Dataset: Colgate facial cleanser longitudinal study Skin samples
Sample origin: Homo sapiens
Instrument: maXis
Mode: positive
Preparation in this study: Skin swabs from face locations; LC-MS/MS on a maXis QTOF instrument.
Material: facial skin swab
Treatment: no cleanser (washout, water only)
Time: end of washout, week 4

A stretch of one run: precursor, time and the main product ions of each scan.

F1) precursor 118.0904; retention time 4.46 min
118.0983 999
118.1308 251

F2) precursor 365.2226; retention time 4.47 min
95.0843 90
99.0448 66
112.1437 78
161.0506 78
166.0900 78
167.0730 305
167.1355 71
183.1819 80
211.1101 68
245.1562 97
245.1885 151
251.1270 86
255.0554 96
255.2191 76
273.1842 999
273.2309 240
273.2679 100
274.1873 176
274.2138 110
274.2388 104
275.1945 116
305.1935 85
347.2195 891
347.2939 170
350.1957 71
363.1754 88
363.2183 147
363.3082 85

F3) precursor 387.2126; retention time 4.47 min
93.0731 938
109.0584 888
139.0808 575
160.1064 666
173.0972 625
175.0715 625
176.1137 656
181.0186 646
181.0953 999
181.1618 625
189.1364 767
193.1853 494
195.1399 646
199.1464 686
201.1140 696
201.1374 575
225.1144 515
247.1597 575
252.2404 535
267.1017 535
269.0191 797
275.1287 666
305.1684 515
313.1664 505
323.2424 615
341.1129 666
367.2447 706
385.1665 555

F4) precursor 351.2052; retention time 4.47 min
148.0695 272
149.0991 420
149.1253 318
152.0526 446
169.0234 287
205.1242 328
217.1750 210
227.1689 441
231.1942 374
236.2124 394
243.0939 287
245.9637 210
251.1677 220
257.1633 205
271.2017 277
277.1692 184
279.1597 420
285.1625 266
315.1631 231
321.1173 236
328.1587 369
331.1715 266
331.2130 277
332.3198 246
333.2124 333
335.1937 200
335.2202 200
349.2265 999

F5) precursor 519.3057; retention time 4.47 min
111.0396 182
120.1134 166
123.0474 166
125.0960 194
165.1165 174
184.0724 159
193.1549 187
209.1379 184
232.0501 169
233.0708 179
233.1053 172
255.1609 169
261.1781 212
264.1903 230
268.0468 182
300.1427 184
307.1562 214
311.1513 169
315.1559 197
428.4424 174
443.2834 177
481.1143 172
501.2945 275
503.3049 237
517.2635 368
517.3046 497
517.3298 484
519.3082 999

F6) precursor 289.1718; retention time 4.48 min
91.0599 102
93.0682 124
95.0883 105
107.0861 42
109.0983 49
110.1422 68
111.0788 78
112.0771 52
120.0932 41
121.0924 54
130.0845 44
137.0162 44
149.1515 48
159.1320 47
161.1133 62
163.1600 43
189.1483 102
189.1812 160
190.1669 48
193.1965 50
207.2016 51
253.1781 46
270.1330 42
271.1799 999
271.2479 110
272.1740 141
272.1928 151
272.2260 44

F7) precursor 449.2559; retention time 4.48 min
126.0944 426
137.0629 617
149.0359 452
155.1109 363
189.1165 458
191.1078 999
193.1290 693
195.1105 363
198.1473 490
205.1662 439
217.1252 407
233.0925 331
235.1348 414
237.1688 662
249.1199 356
249.1566 566
251.1344 573
269.2182 560
284.2449 420
295.2169 375
309.1895 458
322.1348 375
327.1309 337
351.2376 382
375.2529 420
391.2448 344
447.2523 668
447.3044 617

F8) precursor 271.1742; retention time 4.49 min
95.0885 66
109.1032 127
111.0775 135
121.0930 81
135.1228 150
137.0929 147
161.1249 117
163.0800 127
179.0861 155
189.1635 488
195.1347 122
207.1772 145
211.2151 270
212.2120 168
213.1822 86
237.1978 203
245.1465 81
248.2349 28
250.0947 175
253.1598 203
253.1827 102
253.2178 163
254.1312 165
255.1660 191
263.0796 104
271.1725 999

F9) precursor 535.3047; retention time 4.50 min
149.1003 119
159.1133 117
167.1101 107
178.1037 143
195.0580 103
209.0736 115
229.1467 162
240.1214 155
260.1868 108
285.1004 141
309.1675 110
310.1908 107
323.1849 131
365.2084 119
384.1215 112
417.2197 112
444.1598 110
455.3224 108
485.3281 112
499.3205 292
517.3047 187
519.3266 267
520.3523 122
532.2936 125
533.2239 107
533.2565 189
533.2995 392
535.3117 999

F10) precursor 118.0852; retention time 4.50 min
117.1049 136
117.9540 131
118.0826 999
118.1288 300

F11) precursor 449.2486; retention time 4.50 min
101.0579 82
104.0725 64
111.0758 81
128.1142 67
181.1078 104
183.1006 139
194.0779 104
249.1373 73
251.1324 70
267.1676 78
287.1773 87
292.1713 65
303.0747 103
307.1528 131
309.2036 71
312.1999 99
319.2079 69
341.1948 91
351.2249 115
365.1307 75
387.1414 102
391.2212 64
429.2489 106
432.2497 90
433.2732 96
447.1942 73
447.2449 158
449.2537 999

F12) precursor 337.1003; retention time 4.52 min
105.0710 513
111.0322 522
152.0792 440
153.1010 586
170.0975 449
175.1079 898
181.0669 705
199.1143 504
227.0593 651
231.1291 559
247.2180 550
252.0237 550
254.2089 486
259.1660 614
263.0957 532
271.1222 999
277.1940 449
278.2087 403
292.2002 641
308.2357 458
311.1652 440
318.1893 522
318.2210 596
319.1760 449
319.2361 532
320.2342 476
335.1831 513
335.2307 376

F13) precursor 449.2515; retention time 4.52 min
89.0592 291
95.0778 250
167.0188 272
171.0986 348
189.1115 280
191.0894 397
203.1342 280
221.0607 250
223.1176 257
227.1119 481
234.0552 307
241.1382 587
245.1350 999
259.1434 541
261.1028 250
277.1270 288
309.1636 477
349.1922 416
351.2074 303
366.2794 269
389.2004 575
391.2305 409
405.1794 291
429.2660 367
431.2368 386
447.1979 272
447.2356 356
447.2752 363

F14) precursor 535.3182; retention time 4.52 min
109.0959 188
137.0546 150
148.0827 163
179.1125 182
189.1234 152
211.1471 154
221.1733 145
233.1437 154
235.1575 141
277.1362 182
281.1584 141
286.1605 148
307.2064 145
334.2326 184
335.1691 148
345.1869 175
346.1224 175
349.2192 161
361.1992 150
375.2233 159
456.1440 211
459.2583 195
462.3596 191
477.2835 207
501.2809 186
519.3223 159
533.2942 999
533.3595 459

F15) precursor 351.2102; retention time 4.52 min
95.0791 60
107.0869 139
109.0205 84
120.8533 33
133.1060 50
153.0417 88
155.1039 53
185.1094 115
197.1902 37
208.1249 42
253.1340 74
255.1569 31
256.1586 74
279.0855 79
285.0968 25
307.1380 76
317.2389 67
319.1178 76
327.1863 57
329.2557 26
331.1890 77
334.2686 76
347.1566 28
348.8177 43
349.1897 155
349.2171 122
349.2534 20
351.2087 999

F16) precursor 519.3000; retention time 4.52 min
109.1014 616
141.0842 418
173.0742 489
175.1137 659
203.1126 460
223.0963 552
231.0155 446
254.1336 453
263.0598 680
265.1336 581
293.0819 432
293.1655 800
293.2088 432
302.1228 446
308.2140 489
317.1621 524
372.1350 552
377.2761 609
389.1724 517
419.2020 701
435.2766 567
474.2531 432
489.1540 432
503.3051 425
507.4935 446
517.2609 807
517.2979 999
517.3422 496

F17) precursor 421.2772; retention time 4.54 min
123.0818 230
127.0613 226
154.1126 222
171.1450 275
174.0940 210
175.1056 349
185.0993 288
213.1058 201
225.1658 259
241.1631 378
248.1100 321
263.0563 247
263.1803 210
269.1781 267
295.0872 296
304.1136 370
307.2052 288
324.2116 222
329.1689 283
385.2337 341
385.2668 210
403.2603 316
403.2862 571
403.3239 267
405.2346 349
419.1964 238
419.2393 999
419.2739 588

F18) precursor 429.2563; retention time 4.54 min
93.0609 259
113.0609 297
123.0716 351
128.0772 289
137.0603 648
137.0962 251
147.1231 259
165.0980 268
167.0768 280
189.1259 276
193.0627 280
207.1468 305
209.1168 263
265.1255 435
275.1288 289
295.2183 242
297.2188 230
305.1763 247
329.1544 226
330.2600 268
335.2339 242
339.0337 247
349.1985 397
395.2719 999
395.3057 284
396.2942 485
409.2917 289
427.2588 255

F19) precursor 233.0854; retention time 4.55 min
162.0725 999
173.1026 662
189.1449 805
193.1102 779
207.0898 584
215.1790 350

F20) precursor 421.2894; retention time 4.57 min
93.0680 180
101.0593 191
139.0715 310
140.0368 172
161.1009 281
169.0953 180
171.1243 165
187.1593 180
193.1056 206
226.1685 258
245.1361 266
252.1328 269
259.1412 206
267.1551 213
275.1717 206
277.2273 228
295.1099 239
321.1403 243
331.2188 180
345.2674 217
347.2443 180
373.2446 209
403.1278 221
403.1836 176
403.2301 232
403.3026 438
419.2377 673
419.2799 999

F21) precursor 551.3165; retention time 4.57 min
123.0446 224
165.0375 242
178.1142 265
224.1550 185
227.0190 195
267.1411 395
290.2168 208
293.1705 234
315.1933 198
333.1882 221
335.1780 273
335.2102 182
336.1931 273
349.1924 208
373.1607 193
391.2365 182
461.3421 198
462.2415 205
462.3058 203
472.9416 234
473.3122 185
534.3149 190
548.2833 278
549.2352 270
549.2905 546
549.3481 445
549.4088 323
551.3120 999

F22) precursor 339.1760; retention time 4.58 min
95.0831 50
137.0636 42
177.0814 31
179.0309 29
189.1248 32
197.1501 29
227.1187 28
245.1562 35
251.0733 32
259.1374 27
261.1555 45
267.2350 25
277.1758 34
281.1003 29
287.2473 26
291.1967 29
291.2533 27
294.2483 24
295.2287 33
301.2282 39
309.2192 35
311.1762 27
319.2607 30
321.2154 59
337.1061 58
337.1964 29
337.2561 31
339.1735 999

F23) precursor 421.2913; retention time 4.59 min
125.0981 45
219.1427 49
240.2310 999
247.1740 51
251.0907 45
317.0308 54
405.2129 44
419.2374 152
419.2786 157
421.2887 245

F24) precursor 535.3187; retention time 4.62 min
160.1183 110
166.0680 105
168.1463 118
169.0627 112
184.0727 430
191.0750 299
191.1034 307
199.1398 145
265.1036 110
275.1200 105
277.0733 133
279.1172 128
293.1611 177
301.1792 130
309.1675 187
325.1181 112
333.1731 110
333.2101 163
381.2651 108
393.2157 170
401.2211 175
404.0786 110
473.1510 115
477.2722 120
518.3154 245
519.3376 148
533.3010 927
535.3191 999

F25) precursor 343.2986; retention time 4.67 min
240.2350 999
241.2383 158
343.3017 200

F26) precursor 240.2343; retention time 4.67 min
89.0602 108
99.0478 103
110.1240 202
117.0906 119
164.0784 139
167.0786 83
205.1774 153
221.1472 88
240.2304 999

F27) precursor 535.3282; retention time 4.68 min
101.0513 468
135.0393 451
183.0965 394
184.0688 691
184.0916 531
195.1210 405
213.1155 468
213.1312 405
221.0804 383
246.1787 360
247.1967 440
277.1261 451
293.1802 366
317.0450 354
317.1846 343
334.1925 348
337.2156 428
349.1683 371
352.1987 366
419.2244 662
419.2595 474
471.3070 371
479.2855 371
499.2383 348
515.2825 508
533.2418 417
533.3350 999
533.3793 417

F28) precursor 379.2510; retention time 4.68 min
99.0458 327
99.0781 375
109.0691 422
109.0976 340
114.0993 233
122.0974 258
139.0164 245
161.1458 314
179.1477 301
211.9811 267
263.2004 241
287.1773 276
287.2153 853
288.2038 431
306.1577 284
337.1981 250
355.1490 254
355.1851 258
359.1887 284
360.2118 280
361.2136 306
361.2436 357
361.2750 512
361.3057 319
362.2575 362
363.2100 276
377.2070 547
377.2352 999

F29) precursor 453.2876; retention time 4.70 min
97.0937 416
99.0360 356
121.0173 346
171.0992 373
175.1315 351
181.0667 297
211.0951 394
213.0826 572
227.1478 389
245.0898 302
245.1440 405
267.1282 384
279.1673 302
293.2105 319
295.1544 324
335.1916 308
343.2176 432
349.2139 308
352.1790 378
391.2621 302
407.9711 373
433.2674 329
436.2447 351
437.2396 324
437.3492 319
451.2420 880
451.2784 999
451.2993 869

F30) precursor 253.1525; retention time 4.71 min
83.0893 999
130.0842 737
137.0427 874
155.1241 450
189.1726 612
193.1606 800
237.2175 874

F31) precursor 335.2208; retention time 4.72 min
169.1663 38
179.1123 25
181.1092 29
184.0782 42
189.1181 38
199.1434 28
212.1718 41
217.1228 33
224.1208 38
229.1055 31
231.1519 49
249.0551 31
268.1826 36
271.9931 35
272.2042 49
275.2038 24
276.9275 27
283.0824 23
294.2182 30
299.2035 32
301.1248 36
317.2030 86
317.2346 56
322.3723 13
322.9988 35
333.1858 38
333.2099 55
335.2243 999

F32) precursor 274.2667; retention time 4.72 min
107.0949 569
121.0975 491
162.1260 377
164.0646 149
181.1590 561
224.1668 351
230.0196 605
231.0797 578
245.1999 473
256.2725 999
257.2396 964
257.2781 289

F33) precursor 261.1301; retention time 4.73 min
143.0080 730
184.0950 781
188.1747 422
205.0903 166
223.9834 589
225.1658 743
230.0799 999
243.0278 371
247.0515 512

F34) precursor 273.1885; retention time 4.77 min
82.0773 133
95.0940 102
97.0724 120
111.1153 143
121.0803 114
123.1359 71
135.1006 129
190.1782 87
193.2028 154
238.1130 129
261.0461 100
273.1898 999

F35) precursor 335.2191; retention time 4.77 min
187.0470 173
190.0856 234
190.1101 155
193.1259 139
197.0652 121
197.0965 152
221.1165 187
222.1149 109
231.1632 173
234.1522 100
242.1625 125
260.2445 134
263.0839 100
268.0169 102
273.1693 152
273.1985 216
279.1065 109
295.1222 287
296.1309 116
297.2106 114
301.2122 162
305.2257 107
317.2091 218
317.2377 275
329.2128 148
333.1837 100
333.2299 282
335.2143 999

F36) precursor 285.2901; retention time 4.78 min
97.0942 29
117.0719 26
125.1036 30
141.1101 26
183.1723 35
240.2330 548
241.2321 167
267.1898 23
279.9651 23
281.1318 24
285.2942 999

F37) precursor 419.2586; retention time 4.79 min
87.0397 239
98.1035 218
118.0845 222
121.0594 222
125.0993 292
147.0400 152
173.0882 234
173.1255 243
195.1046 181
201.0900 214
223.1252 214
225.1026 214
233.1269 222
251.2196 251
256.1684 144
275.1324 181
298.2548 214
319.1828 177
331.1948 288
340.2502 239
349.1980 181
356.1649 202
357.1282 284
357.2374 263
361.2279 218
399.1336 239
400.2218 197
417.2606 999

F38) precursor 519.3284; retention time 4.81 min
85.0642 50
107.0870 44
141.0887 43
153.0613 45
167.1049 41
175.1137 57
177.1080 44
192.1013 41
210.1046 44
225.1196 76
227.1522 51
242.1621 42
244.1368 42
254.1727 51
277.1762 47
293.1918 55
347.2314 43
391.1960 44
403.2133 62
424.4727 50
440.6574 44
441.1901 60
465.2614 42
501.3244 119
503.3369 59
517.2651 51
517.3029 215
519.3213 999

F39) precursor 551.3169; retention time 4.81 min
95.0076 160
121.1006 170
127.0779 141
167.0708 153
207.0625 186
207.0816 153
219.1403 155
235.1152 163
259.1461 191
263.1238 170
266.1554 222
276.1536 163
277.1800 191
299.0528 146
307.1440 146
321.2175 189
329.2169 148
333.1584 244
335.1763 241
365.2083 167
391.2100 191
394.2563 155
517.3116 170
527.0061 179
548.3012 153
549.3008 659
549.3814 361
551.3159 999

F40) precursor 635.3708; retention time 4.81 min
89.0595 209
95.0476 206
97.0629 189
99.0371 224
183.1341 283
243.0797 180
284.9087 189
307.0983 233
309.1450 339
312.0822 200
321.1945 339
325.1206 206
350.1952 368
351.2083 189
353.1158 212
373.1962 457
391.2008 215
403.2290 215
413.2652 183
433.2509 277
573.3230 230
588.3466 206
601.3567 177
615.3708 206
633.2870 242
633.3649 634
633.4348 200
635.3770 999

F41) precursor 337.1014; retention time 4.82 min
109.0636 106
124.0425 21
125.0931 86
127.1065 44
163.1145 59
193.0909 44
229.1900 73
237.0854 55
244.1386 59
250.1252 55
277.1398 86
277.2102 82
281.2672 65
299.2838 93
300.1821 49
303.2295 62
317.2681 51
317.2934 65
317.7628 27
319.1967 59
321.2089 37
328.8417 39
335.1782 219
335.2167 126
335.2531 88
335.2909 191
335.3220 69
337.0995 999

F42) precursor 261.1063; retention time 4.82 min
173.0644 91
198.2174 162
206.0860 113
243.1700 137
245.1847 120
261.1087 999

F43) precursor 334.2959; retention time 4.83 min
99.0404 272
111.1153 441
123.0416 347
158.0603 253
165.1294 197
179.1100 291
193.1443 296
196.0496 206
206.1208 206
223.0852 371
237.2177 249
243.0281 324
244.1955 314
249.0884 342
250.2608 417
257.2305 206
269.2570 305
275.0961 235
280.2699 220
285.1004 225
293.1350 225
298.2725 460
300.2305 314
305.0959 206
314.9268 258
316.2824 999
317.0729 244
317.2865 432

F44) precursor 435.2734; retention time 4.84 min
91.0516 261
121.0984 329
123.0403 208
123.0821 362
139.1355 236
140.0735 286
143.1060 240
167.1101 226
169.1228 218
183.1080 236
193.0354 218
195.0950 233
212.1006 229
214.9940 265
229.1389 236
233.0717 261
242.0842 208
245.1000 233
246.1613 265
264.1581 229
317.2079 215
318.2018 312
335.2003 236
345.1721 283
355.0953 254
401.2388 211
417.2857 222
433.2477 999

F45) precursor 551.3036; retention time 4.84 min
97.0326 305
97.0969 208
125.0649 222
147.1200 213
189.1269 350
192.1047 208
192.1472 205
211.1212 285
233.1097 228
249.1487 205
251.1151 282
255.2304 249
279.1589 205
283.1478 249
294.2354 296
309.1888 267
335.1778 329
336.1415 210
394.2112 208
472.1276 222
493.2869 290
526.9919 285
535.3039 368
548.2968 305
548.3398 225
549.3043 999
549.3577 575
551.3110 777

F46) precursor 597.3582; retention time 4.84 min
107.0853 137
147.1249 104
170.1183 97
181.0836 110
217.0919 92
224.1331 82
228.1295 120
229.2067 90
249.1445 142
316.2771 148
319.1313 92
335.1939 121
347.1942 90
351.2109 87
353.2292 140
367.1209 90
374.2012 116
379.2116 127
404.2449 92
409.2612 242
436.2341 83
439.2282 103
581.3170 93
594.2603 100
594.3533 90
595.2733 87
595.3299 238
597.3583 999

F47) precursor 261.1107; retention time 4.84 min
176.1393 160
261.1102 999

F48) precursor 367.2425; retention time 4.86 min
109.1030 172
115.0730 157
126.1008 184
147.1181 128
163.1052 107
165.1295 124
167.0713 111
169.0961 157
178.0859 138
187.1156 113
191.1469 134
201.1517 151
209.0498 193
216.1494 111
219.0616 128
225.1574 138
232.1487 109
237.0805 126
307.1906 111
315.2325 147
317.1961 149
319.1508 124
331.1769 117
349.1989 132
349.2293 142
365.1313 306
365.1977 320
367.2395 999

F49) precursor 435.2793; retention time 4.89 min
107.0897 82
123.0409 102
133.0732 87
133.0862 68
153.0893 71
163.1122 144
178.0726 73
189.1266 63
209.1526 68
213.0083 166
213.1374 66
213.1584 71
217.0722 89
221.1492 72
223.1457 83
230.1553 73
255.1749 67
277.0888 85
291.1556 75
309.1969 73
314.0915 80
315.0860 83
385.1079 115
391.2349 96
433.1487 238
433.2233 330
433.2560 325
435.2795 999

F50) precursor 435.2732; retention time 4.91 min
93.0725 257
125.0982 164
135.0777 167
139.0457 153
165.1376 178
183.0996 145
193.1222 126
235.1185 120
244.1440 159
244.9588 219
262.1135 126
268.0957 189
291.1501 145
301.2171 175
306.2010 120
317.1367 161
337.1593 145
348.1343 137
375.1765 137
376.2468 129
377.1870 159
377.2271 159
415.2490 129
416.2918 148
419.2151 126
432.2854 131
433.2606 999
435.2759 958

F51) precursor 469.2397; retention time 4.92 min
91.0554 54
96.0512 66
97.1021 88
99.0851 60
120.0845 52
121.1008 65
147.1084 59
164.1131 67
167.1045 54
179.0638 48
183.1006 54
215.1266 60
220.1130 56
245.1376 116
268.1286 50
277.1880 49
278.1740 56
281.1447 81
286.1694 53
293.1771 71
298.1414 53
303.1559 70
336.2083 49
345.2285 59
451.2733 64
467.1538 65
467.2652 128
469.2361 999
